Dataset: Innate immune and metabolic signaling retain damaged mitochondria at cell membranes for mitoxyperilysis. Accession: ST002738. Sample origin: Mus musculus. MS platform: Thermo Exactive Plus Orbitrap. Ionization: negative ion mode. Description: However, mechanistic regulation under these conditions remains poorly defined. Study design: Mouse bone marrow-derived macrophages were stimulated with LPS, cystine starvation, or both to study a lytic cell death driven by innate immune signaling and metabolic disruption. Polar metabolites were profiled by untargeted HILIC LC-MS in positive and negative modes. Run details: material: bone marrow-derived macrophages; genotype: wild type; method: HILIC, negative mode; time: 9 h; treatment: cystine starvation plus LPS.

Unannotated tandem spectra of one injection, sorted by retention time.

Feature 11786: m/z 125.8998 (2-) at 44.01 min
peak_list = [(125.900, 1.00), (125.929, 0.02), (126.056, 0.01)]

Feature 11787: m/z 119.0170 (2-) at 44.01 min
peak_list = [(119.017, 1.00), (76.970, 0.41), (94.981, 0.14), (101.006, 0.03), (60.975, 0.03), (117.001, 0.02), (137.028, 0.02)]

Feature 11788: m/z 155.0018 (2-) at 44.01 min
peak_list = [(139.892, 1.00), (91.632, 0.51), (57.975, 0.42), (59.013, 0.36), (73.029, 0.31), (115.937, 0.25), (69.577, 0.23), (96.962, 0.23), (100.831, 0.22), (168.435, 0.22)]

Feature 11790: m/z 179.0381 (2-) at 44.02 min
peak_list = [(195.461, 1.00), (59.013, 0.93), (115.543, 0.90), (100.539, 0.87), (182.842, 0.86), (135.082, 0.84), (99.211, 0.83), (71.011, 0.83), (59.838, 0.82), (79.133, 0.81)]

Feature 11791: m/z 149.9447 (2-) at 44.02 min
peak_list = [(105.955, 1.00), (149.945, 0.05), (133.016, 0.04)]

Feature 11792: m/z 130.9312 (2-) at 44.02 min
peak_list = [(130.931, 1.00), (87.045, 0.18), (84.091, 0.02), (76.473, 0.02), (86.225, 0.02), (75.986, 0.02), (85.649, 0.02), (59.263, 0.02), (116.279, 0.02), (97.434, 0.02)]

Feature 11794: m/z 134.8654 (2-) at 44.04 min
peak_list = [(134.865, 1.00), (135.045, 0.01)]

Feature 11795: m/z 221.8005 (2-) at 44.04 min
peak_list = [(123.902, 1.00), (221.801, 0.14)]

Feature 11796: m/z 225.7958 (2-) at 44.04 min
peak_list = [(125.900, 1.00), (127.897, 0.26), (123.902, 0.26), (225.796, 0.22)]

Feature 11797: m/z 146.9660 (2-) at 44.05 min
peak_list = [(61.988, 1.00)]

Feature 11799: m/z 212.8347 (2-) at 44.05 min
peak_list = [(114.936, 1.00), (123.902, 0.31), (212.835, 0.14)]

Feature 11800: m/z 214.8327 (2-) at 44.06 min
peak_list = [(114.936, 1.00), (116.935, 0.58), (125.900, 0.25), (214.833, 0.18), (123.902, 0.17)]

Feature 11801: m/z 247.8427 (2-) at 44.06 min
peak_list = [(125.900, 1.00), (123.902, 0.69), (203.853, 0.23), (103.957, 0.10), (147.947, 0.09), (149.945, 0.07)]

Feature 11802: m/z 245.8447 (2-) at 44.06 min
peak_list = [(123.902, 1.00), (201.855, 0.13), (147.947, 0.08), (103.957, 0.07)]

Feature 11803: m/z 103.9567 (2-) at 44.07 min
peak_list = [(103.957, 1.00), (118.953, 0.03), (73.438, 0.03), (62.021, 0.03), (98.893, 0.02), (66.479, 0.02), (91.149, 0.02)]

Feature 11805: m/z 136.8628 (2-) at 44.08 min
peak_list = [(136.863, 1.00), (92.977, 0.11), (59.013, 0.10), (94.981, 0.01), (93.034, 0.01)]

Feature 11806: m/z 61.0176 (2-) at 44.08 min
peak_list = [(61.018, 1.00), (60.992, 0.01), (61.988, 0.01)]

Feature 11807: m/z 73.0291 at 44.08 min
peak_list = [(73.029, 1.00), (72.993, 0.02)]

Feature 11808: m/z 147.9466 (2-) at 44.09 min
peak_list = [(103.957, 1.00)]

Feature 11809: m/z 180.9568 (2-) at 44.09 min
peak_list = [(92.977, 1.00), (136.967, 0.59), (59.013, 0.36)]

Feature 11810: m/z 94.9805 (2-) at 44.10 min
peak_list = [(76.970, 1.00), (94.981, 0.54)]

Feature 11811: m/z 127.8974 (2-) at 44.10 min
peak_list = [(127.897, 1.00), (86.025, 0.05), (107.809, 0.01), (82.278, 0.01), (114.922, 0.01), (131.337, 0.01), (80.281, 0.01), (59.854, 0.01), (76.619, 0.01), (56.771, 0.01)]

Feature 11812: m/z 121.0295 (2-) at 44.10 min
peak_list = [(121.030, 1.00), (78.966, 0.05), (91.633, 0.02), (93.034, 0.01), (118.319, 0.01), (75.397, 0.01), (96.255, 0.01), (110.677, 0.01), (100.295, 0.01), (76.575, 0.01)]

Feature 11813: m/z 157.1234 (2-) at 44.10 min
peak_list = [(157.123, 1.00), (112.923, 0.67), (59.013, 0.09), (57.975, 0.08), (113.097, 0.06), (139.076, 0.04)]

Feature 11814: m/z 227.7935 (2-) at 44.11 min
peak_list = [(127.897, 1.00), (125.900, 0.86), (227.793, 0.29)]

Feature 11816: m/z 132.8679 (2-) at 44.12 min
peak_list = [(132.868, 1.00), (132.929, 0.02), (133.066, 0.01)]

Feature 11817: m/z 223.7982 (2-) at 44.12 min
peak_list = [(123.902, 1.00), (125.900, 0.88), (223.798, 0.26)]

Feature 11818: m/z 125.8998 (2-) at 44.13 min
peak_list = [(125.900, 1.00), (125.929, 0.02)]

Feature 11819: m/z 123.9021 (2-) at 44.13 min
peak_list = [(123.902, 1.00)]

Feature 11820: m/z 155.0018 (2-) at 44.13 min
peak_list = [(139.892, 1.00), (113.061, 0.41), (137.061, 0.31), (111.045, 0.26), (109.310, 0.25), (57.975, 0.25), (111.082, 0.25), (94.925, 0.22), (143.921, 0.21), (133.422, 0.21)]
